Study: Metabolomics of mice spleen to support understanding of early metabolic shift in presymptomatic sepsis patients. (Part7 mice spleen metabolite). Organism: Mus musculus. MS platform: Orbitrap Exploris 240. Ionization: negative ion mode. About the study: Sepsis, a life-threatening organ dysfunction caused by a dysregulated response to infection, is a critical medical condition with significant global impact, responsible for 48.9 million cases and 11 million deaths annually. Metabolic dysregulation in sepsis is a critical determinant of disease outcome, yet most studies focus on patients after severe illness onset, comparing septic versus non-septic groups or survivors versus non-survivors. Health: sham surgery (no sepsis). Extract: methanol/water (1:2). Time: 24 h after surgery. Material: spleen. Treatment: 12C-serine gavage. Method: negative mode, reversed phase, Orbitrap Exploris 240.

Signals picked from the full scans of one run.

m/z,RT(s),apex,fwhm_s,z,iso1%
261.128,390,4.4e5,3,-,-
100.934,390,4.3e5,39,-,-
263.140,392,1.9e6,3,1,15
408.063,392,5.2e5,3,1,17
398.034,392,4.0e5,3,-,-
100.934,394,3.1e5,3,-,-
302.151,394,3.4e5,3,-,-
330.204,394,2.2e5,3,-,-
327.135,395,6.1e5,3,1,20
243.171,396,1.8e6,3,1,13
388.094,396,4.4e5,3,1,18
378.065,396,3.2e5,3,-,-
380.196,396,2.4e5,3,-,-
371.266,396,5.4e5,3,1,20
458.212,396,4.1e5,3,-,-
102.949,396,2.9e5,3,-,-
128.878,396,2.2e5,100,-,-
399.273,397,7.6e5,3,1,17
112.986,400,2.8e6,34,-,-
328.224,400,9.1e5,3,1,16
442.217,400,4.2e5,3,-,-
243.171,401,6.4e5,3,-,-
295.112,402,2.8e5,3,-,-
183.848,403,2.5e5,104,-,-
259.130,404,3.6e5,3,-,-
135.902,406,1.3e6,36,1,1
215.868,406,1.0e6,62,1,2
125.873,406,9.8e5,13,-,-
127.870,406,6.2e5,60,1,3
277.156,406,4.5e5,3,-,-
205.840,406,3.4e5,17,-,-
207.837,406,3.0e5,17,-,-
277.156,410,2.9e6,3,1,16
463.199,410,4.8e5,3,1,21
412.050,410,4.7e5,3,1,23
186.114,410,4.7e5,3,1,9
402.021,410,2.2e5,3,-,-
422.078,411,6.0e5,3,1,22
311.140,415,2.6e5,3,-,-
102.949,417,3.3e5,3,-,-
792.363,418,6.5e5,4,2,108
527.270,418,2.6e5,3,-,-
112.986,420,2.8e6,7,-,-
342.240,420,2.0e6,3,1,18
456.233,420,7.2e5,3,1,21
173.082,421,3.5e5,3,-,-
102.949,421,3.0e5,4,-,-
244.985,421,2.2e5,4,-,-
135.902,422,1.0e6,9,-,-
112.986,426,2.7e6,5,-,-
626.339,430,4.3e5,3,1,32
100.934,432,1.2e6,26,-,-
298.943,434,1.0e6,3,-,-
138.020,434,9.4e5,3,1,7
309.963,436,3.2e5,3,1,17
299.935,436,2.6e5,3,-,-
611.414,436,2.3e5,3,1,35
187.098,437,2.2e6,3,1,9
171.103,439,5.1e5,3,1,8
112.986,443,3.5e6,18,-,-
412.207,443,1.7e6,3,1,17
361.209,443,9.1e5,3,1,17
344.219,443,5.7e5,3,1,16
334.190,443,4.1e5,3,1,12
298.214,443,4.0e5,3,1,14
236.096,443,2.4e5,3,-,-
739.423,444,3.9e5,3,1,42
625.430,444,3.5e5,3,1,32
688.426,444,2.9e5,3,-,-
661.407,444,2.5e5,3,1,43
68.996,445,1.4e6,18,-,-
671.436,445,2.3e5,3,1,40
309.101,446,3.6e5,3,-,-
102.949,449,3.0e5,7,-,-
201.113,450,3.2e5,3,-,-
228.161,453,2.2e5,3,-,-
102.949,454,3.4e5,8,-,-
250.976,455,2.8e5,3,-,-
309.102,458,3.0e5,3,1,14
215.129,461,2.7e5,3,-,-
299.198,461,2.1e5,3,-,-
242.176,463,1.8e6,3,1,15
413.975,464,3.8e5,3,1,24
68.996,465,1.5e6,51,-,-
383.982,469,3.2e6,3,1,23
373.953,469,1.1e6,3,1,20
396.960,469,2.8e5,3,-,-
293.176,478,6.1e5,3,1,20
207.139,480,9.0e5,3,1,15
239.129,481,2.4e5,3,-,-
331.249,481,2.3e5,3,-,-
660.168,485,8.6e5,3,1,40
390.044,486,3.4e5,3,1,20
380.015,486,2.8e5,3,-,-
194.082,494,2.8e5,3,-,-
458.001,496,1.6e6,3,1,31
447.972,496,5.9e5,3,1,28
203.886,503,2.7e5,65,-,-
343.260,505,3.3e5,3,-,-
127.870,506,9.8e5,62,-,-
238.875,506,3.5e5,59,-,-
239.067,509,3.3e5,4,-,-
265.148,511,3.5e6,3,1,14
279.906,511,2.2e5,58,-,-
297.153,514,2.1e6,8,1,17
224.896,514,5.2e5,61,-,-
201.889,514,4.4e5,63,-,-
125.873,516,1.4e6,62,1,3
215.868,516,1.4e6,62,1,2
205.840,516,3.3e5,49,-,-
207.837,516,3.2e5,57,-,-
142.914,516,2.6e5,49,-,-
119.908,516,2.4e5,38,-,-
157.899,516,2.2e5,59,-,-
313.239,521,2.4e5,3,-,-
148.879,523,3.9e5,61,-,-
411.305,529,6.6e6,3,1,26
457.311,529,5.9e6,3,1,29
112.986,529,3.7e6,98,-,-
68.996,529,1.7e6,321,-,-
556.228,529,1.2e6,4,1,42
479.293,529,9.1e5,3,1,27
546.199,529,7.4e5,4,1,31
525.299,529,4.2e5,3,-,-
547.281,529,3.0e5,4,1,31
536.171,529,3.0e5,4,1,34
625.223,529,2.9e5,3,1,23
511.230,529,2.8e5,4,1,31
823.618,529,2.2e5,3,1,37
309.174,531,2.5e6,3,1,14
532.020,536,8.8e5,3,1,38
521.991,536,4.4e5,3,1,36
135.902,536,2.3e6,14,1,1
125.873,536,1.5e6,64,-,-
311.169,538,4.1e6,7,1,19
379.156,538,2.6e5,7,1,22
408.101,543,2.2e5,4,-,-
353.200,544,2.0e6,4,1,17
472.109,544,5.2e5,4,1,19
393.249,544,3.7e5,5,1,29
495.115,544,2.3e5,4,1,29
436.132,545,8.7e5,5,1,22
446.161,545,7.4e5,5,1,24
459.139,545,2.4e5,5,1,30
421.227,551,3.5e6,4,1,21
397.227,552,9.5e5,4,1,20
398.072,555,6.5e5,4,1,20
408.101,555,4.1e5,4,1,21
441.253,556,6.7e5,3,1,28
485.279,561,4.4e5,4,1,24
293.179,565,1.9e6,3,1,13
529.305,565,3.1e5,4,1,24
482.166,566,4.0e5,9,1,28
393.172,566,3.4e5,7,1,20
325.184,567,4.8e6,7,1,20
492.195,567,3.2e5,11,1,27
337.206,597,6.8e5,4,1,18
606.039,599,3.3e5,4,1,47
339.200,602,1.8e6,6,1,20
112.986,603,3.1e6,143,-,-
328.099,603,3.6e5,3,1,20
125.873,606,1.4e6,25,-,-
100.934,606,2.5e6,204,-,-
381.232,615,4.3e5,4,1,20
125.873,621,1.5e6,6,-,-
425.258,627,2.9e5,4,1,19
102.949,651,4.0e5,242,-,-
125.873,654,1.5e6,33,-,-
125.873,671,1.5e6,31,-,-
135.902,696,3.0e6,176,1,1
125.873,696,1.5e6,12,-,-
137.899,698,9.0e5,234,-,-
125.873,727,1.5e6,13,-,-
135.902,728,2.8e6,49,-,-
112.986,731,2.5e6,38,-,-
125.873,740,1.4e6,14,-,-
125.873,755,1.5e6,13,-,-
125.873,767,1.5e6,7,-,-
145.931,768,3.3e6,305,-,-
125.873,771,1.6e6,3,-,-
454.135,781,5.3e5,7,1,22
464.164,781,4.7e5,6,1,23
112.986,781,2.9e6,7,-,-
474.193,781,2.1e5,7,1,23
125.873,806,1.5e6,46,-,-
145.931,823,3.8e6,74,-,-
125.873,827,1.5e6,11,-,-
135.902,834,3.1e6,68,-,-
100.934,837,2.2e6,65,-,-
68.996,841,1.1e6,18,-,-
125.873,850,1.5e6,17,-,-
125.873,857,1.6e6,29,-,-
464.164,865,2.5e5,13,1,27
412.192,866,1.0e6,11,1,29
474.193,866,3.7e5,13,-,-
425.170,866,3.1e5,8,1,23
68.996,867,1.5e6,31,-,-
68.996,879,1.1e6,3,-,-
